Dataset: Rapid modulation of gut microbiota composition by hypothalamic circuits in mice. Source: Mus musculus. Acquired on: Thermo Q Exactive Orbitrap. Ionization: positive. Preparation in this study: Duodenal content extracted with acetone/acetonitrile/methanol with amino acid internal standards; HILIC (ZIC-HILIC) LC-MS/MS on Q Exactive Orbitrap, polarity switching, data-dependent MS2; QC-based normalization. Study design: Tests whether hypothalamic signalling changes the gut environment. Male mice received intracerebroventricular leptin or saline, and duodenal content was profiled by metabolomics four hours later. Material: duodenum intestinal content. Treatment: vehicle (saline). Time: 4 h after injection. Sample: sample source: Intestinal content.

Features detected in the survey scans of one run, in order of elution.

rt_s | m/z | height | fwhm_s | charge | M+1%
535 | 371.2285 | 3.0e5 | 29 | - | -
535 | 240.1089 | 2.6e5 | 10 | - | -
535 | 431.2500 | 2.4e5 | 23 | - | -
535 | 187.1076 | 2.1e5 | 32 | - | -
535 | 306.1477 | 1.8e5 | 13 | - | -
535 | 417.2346 | 1.7e5 | 10 | - | -
535 | 246.1333 | 1.6e5 | 16 | - | -
535 | 182.0481 | 1.3e5 | 13 | - | -
535 | 70.0652 | 1.1e5 | 35 | - | -
535 | 432.2795 | 1.1e5 | 45 | - | -
538 | 176.1280 | 8.0e5 | 13 | - | -
538 | 223.1075 | 7.4e5 | 13 | - | -
538 | 171.1491 | 5.4e5 | 13 | - | -
538 | 430.2656 | 3.7e5 | 16 | - | -
538 | 433.2654 | 3.4e5 | 13 | - | -
538 | 260.1602 | 1.9e5 | 13 | - | -
538 | 182.0811 | 1.7e5 | 35 | - | -
538 | 81.0473 | 1.1e5 | 29 | - | -
542 | 267.1336 | 1.3e6 | 13 | - | -
542 | 131.0818 | 3.3e5 | 16 | - | -
545 | 132.1128 | 1.1e6 | 16 | - | -
545 | 304.1862 | 4.6e5 | 13 | - | -
545 | 334.1856 | 4.3e5 | 22 | - | -
545 | 113.0708 | 3.9e5 | 10 | - | -
545 | 87.0440 | 3.8e5 | 20 | - | -
545 | 83.0405 | 3.5e5 | 97 | - | -
545 | 112.0502 | 3.4e5 | 10 | - | -
545 | 219.1337 | 2.8e5 | 19 | - | -
545 | 486.2915 | 1.6e5 | 16 | - | -
545 | 83.0509 | 9.8e4 | 29 | - | -
545 | 324.2891 | 6.9e4 | 29 | - | -
545 | 83.0478 | 5.1e4 | 26 | - | -
548 | 138.0485 | 1.8e6 | 13 | - | -
548 | 482.3242 | 1.6e6 | 19 | - | -
548 | 155.0686 | 1.3e6 | 13 | - | -
548 | 104.0528 | 1.3e6 | 10 | - | -
548 | 158.0678 | 1.2e6 | 13 | - | -
548 | 102.0549 | 7.0e5 | 13 | - | -
548 | 630.3077 | 7.0e5 | 10 | - | -
548 | 147.0764 | 6.4e5 | 13 | - | -
548 | 134.0351 | 6.3e5 | 10 | - | -
548 | 172.0966 | 4.9e5 | 13 | - | -
548 | 130.0498 | 2.7e5 | 42 | - | -
548 | 489.2710 | 2.3e5 | 23 | - | -
548 | 318.1475 | 2.3e5 | 16 | - | -
548 | 143.0815 | 1.1e5 | 19 | - | -
548 | 101.0710 | 9.9e4 | 45 | - | -
548 | 83.0667 | 7.6e4 | 48 | - | -
552 | 145.1335 | 1.4e6 | 16 | - | -
552 | 508.3759 | 1.2e6 | 16 | - | -
552 | 114.0913 | 1.2e6 | 26 | 1 | 6
552 | 297.1442 | 9.2e5 | 23 | 1 | 15
552 | 140.0817 | 6.7e5 | 10 | - | -
552 | 128.0817 | 2.4e5 | 29 | - | -
552 | 111.0554 | 2.3e5 | 48 | - | -
552 | 217.1544 | 1.7e5 | 22 | - | -
552 | 536.3346 | 1.3e5 | 13 | - | -
552 | 256.1755 | 1.2e5 | 36 | - | -
552 | 209.0918 | 1.1e5 | 22 | - | -
552 | 227.1387 | 9.7e4 | 19 | - | -
552 | 142.0499 | 8.7e4 | 26 | - | -
552 | 106.0513 | 8.1e4 | 48 | - | -
555 | 100.0756 | 1.9e6 | 29 | - | -
555 | 162.0569 | 9.8e5 | 13 | - | -
555 | 318.2017 | 5.9e5 | 13 | - | -
555 | 124.1000 | 5.5e5 | 19 | - | -
555 | 117.1022 | 2.7e5 | 16 | - | -
555 | 444.2807 | 1.1e5 | 16 | - | -
555 | 175.1079 | 1.1e5 | 29 | - | -
558 | 261.1441 | 1.4e6 | 26 | - | -
558 | 120.0655 | 5.8e5 | 13 | - | -
558 | 161.0918 | 4.8e5 | 13 | - | -
558 | 60.0447 | 4.1e5 | 26 | - | -
558 | 60.0810 | 3.7e5 | 73 | - | -
558 | 359.1032 | 2.9e5 | 13 | - | -
558 | 243.1334 | 1.9e5 | 13 | - | -
558 | 129.1022 | 1.7e5 | 19 | - | -
558 | 408.3101 | 1.1e5 | 74 | - | -
558 | 80.0369 | 5.8e4 | 32 | - | -
561 | 180.0865 | 7.7e5 | 16 | - | -
561 | 202.1184 | 5.3e5 | 45 | - | -
561 | 116.0817 | 3.2e5 | 9 | - | -
561 | 271.1396 | 3.0e5 | 10 | - | -
561 | 145.0493 | 2.1e5 | 13 | - | -
561 | 127.0388 | 1.1e5 | 39 | - | -
561 | 555.3489 | 6.5e4 | 16 | - | -
564 | 147.0764 | 4.8e5 | 13 | - | -
564 | 446.2603 | 2.5e5 | 13 | - | -
564 | 167.0484 | 2.0e5 | 10 | - | -
564 | 442.2654 | 9.9e4 | 35 | - | -
564 | 106.0525 | 8.6e4 | 32 | - | -
564 | 377.3234 | 5.3e4 | 13 | - | -
568 | 713.0662 | 1.5e6 | 10 | - | -
568 | 711.0694 | 1.3e6 | 10 | - | -
568 | 179.0403 | 1.2e6 | 16 | - | -
568 | 715.0633 | 1.2e6 | 10 | - | -
568 | 177.0433 | 1.2e6 | 19 | - | -
568 | 709.0724 | 6.8e5 | 10 | - | -
568 | 717.0603 | 6.7e5 | 10 | - | -
568 | 338.0496 | 5.0e5 | 10 | - | -
568 | 375.2232 | 4.7e5 | 26 | 1 | 18
568 | 340.0468 | 4.4e5 | 13 | - | -
568 | 88.0636 | 3.4e5 | 19 | - | -
568 | 719.0575 | 3.1e5 | 10 | - | -
568 | 71.0371 | 2.9e5 | 13 | - | -
568 | 285.0465 | 2.6e5 | 13 | - | -
568 | 336.0525 | 2.4e5 | 13 | - | -
568 | 283.0496 | 1.6e5 | 16 | - | -
568 | 105.0901 | 1.4e5 | 19 | - | -
568 | 461.2596 | 1.0e5 | 19 | - | -
568 | 184.9329 | 7.4e4 | 19 | - | -
571 | 223.1075 | 1.8e6 | 13 | 1 | 12
571 | 72.0806 | 8.5e5 | 32 | - | -
571 | 272.1336 | 8.2e5 | 10 | - | -
571 | 108.0575 | 1.3e5 | 42 | - | -
574 | 239.0515 | 1.4e6 | 9 | - | -
574 | 334.1856 | 4.2e5 | 13 | - | -
574 | 543.3133 | 3.3e5 | 13 | 1 | 30
574 | 202.0708 | 3.1e5 | 13 | - | -
574 | 150.1124 | 2.6e5 | 16 | - | -
574 | 283.1285 | 2.5e5 | 16 | - | -
574 | 174.1124 | 2.4e5 | 26 | - | -
574 | 160.0967 | 2.1e5 | 16 | - | -
574 | 318.1475 | 2.0e5 | 13 | - | -
574 | 180.1493 | 1.9e5 | 13 | - | -
574 | 614.3508 | 1.6e5 | 23 | - | -
574 | 142.0862 | 1.5e5 | 19 | - | -
574 | 130.0975 | 1.4e5 | 29 | - | -
574 | 172.9562 | 1.1e5 | 23 | - | -
574 | 213.9828 | 1.1e5 | 58 | - | -
574 | 122.0843 | 9.1e4 | 42 | - | -
574 | 196.1331 | 7.7e4 | 29 | - | -
577 | 73.0842 | 1.8e6 | 13 | - | -
577 | 357.2128 | 1.4e6 | 19 | 1 | 20
577 | 447.2233 | 1.1e6 | 13 | 1 | 33
577 | 215.1388 | 9.1e5 | 16 | - | -
577 | 123.1026 | 7.5e5 | 13 | - | -
577 | 159.1127 | 7.2e5 | 9 | - | -
577 | 758.5689 | 7.0e5 | 16 | 1 | 42
577 | 136.0427 | 6.1e5 | 9 | - | -
577 | 423.2596 | 5.3e5 | 13 | - | -
577 | 403.2185 | 4.9e5 | 9 | - | -
577 | 286.1757 | 4.7e5 | 22 | - | -
577 | 786.6003 | 4.2e5 | 19 | 1 | 54
577 | 391.1973 | 4.0e5 | 23 | - | -
577 | 343.1973 | 3.9e5 | 16 | - | -
577 | 294.1542 | 3.8e5 | 26 | - | -
577 | 330.2020 | 3.1e5 | 13 | - | -
577 | 125.1064 | 2.9e5 | 19 | - | -
577 | 96.0808 | 2.7e5 | 19 | - | -
577 | 416.2502 | 2.7e5 | 19 | - | -
577 | 402.2341 | 2.4e5 | 13 | - | -
577 | 190.1073 | 2.4e5 | 22 | - | -
577 | 447.2444 | 2.1e5 | 16 | - | -
577 | 613.3554 | 1.9e5 | 13 | - | -
577 | 488.2701 | 1.8e5 | 16 | - | -
577 | 472.2754 | 1.6e5 | 26 | - | -
577 | 298.1487 | 1.6e5 | 13 | - | -
577 | 440.3361 | 1.5e5 | 39 | - | -
577 | 80.0495 | 1.5e5 | 42 | - | -
577 | 382.1964 | 1.5e5 | 26 | - | -
577 | 782.5668 | 1.3e5 | 19 | - | -
577 | 322.1424 | 1.2e5 | 23 | - | -
577 | 442.2192 | 1.1e5 | 19 | - | -
577 | 783.5705 | 1.0e5 | 23 | - | -
577 | 230.1174 | 9.7e4 | 26 | - | -
577 | 784.5818 | 9.7e4 | 16 | - | -
577 | 96.0443 | 9.2e4 | 29 | - | -
577 | 97.0396 | 9.1e4 | 23 | - | -
577 | 312.1913 | 8.6e4 | 13 | - | -
577 | 210.1122 | 8.3e4 | 23 | - | -
577 | 344.2273 | 7.4e4 | 55 | - | -
577 | 100.0392 | 5.6e4 | 19 | - | -
580 | 376.1862 | 1.1e6 | 22 | 1 | 23
580 | 605.3288 | 9.4e5 | 13 | - | -
580 | 247.1286 | 7.2e5 | 19 | - | -
580 | 431.2495 | 6.7e5 | 16 | - | -
580 | 405.2338 | 4.5e5 | 10 | - | -
580 | 83.0642 | 2.6e5 | 19 | - | -
580 | 318.1657 | 2.1e5 | 19 | - | -
580 | 201.1231 | 1.7e5 | 22 | - | -
580 | 441.2165 | 1.6e5 | 19 | - | -
580 | 195.1228 | 1.4e5 | 22 | - | -
580 | 81.0422 | 1.3e5 | 48 | - | -
580 | 130.1087 | 1.2e5 | 22 | - | -
580 | 171.1128 | 7.9e4 | 26 | - | -
580 | 133.1076 | 5.3e4 | 32 | - | -
584 | 359.2285 | 1.2e6 | 19 | 1 | 20
584 | 345.2129 | 1.1e6 | 13 | - | -
584 | 316.1862 | 8.3e5 | 19 | 1 | 12
584 | 317.1815 | 8.1e5 | 38 | - | -
584 | 613.2823 | 7.6e5 | 13 | 1 | 29
584 | 243.1337 | 5.2e5 | 19 | - | -
584 | 242.1496 | 4.8e5 | 13 | - | -
584 | 184.0603 | 2.9e5 | 16 | - | -
584 | 460.2761 | 2.7e5 | 22 | - | -
584 | 520.2758 | 2.7e5 | 16 | - | -
584 | 229.1180 | 1.9e5 | 13 | - | -
584 | 132.0972 | 1.8e5 | 13 | - | -
584 | 141.1022 | 1.4e5 | 22 | - | -
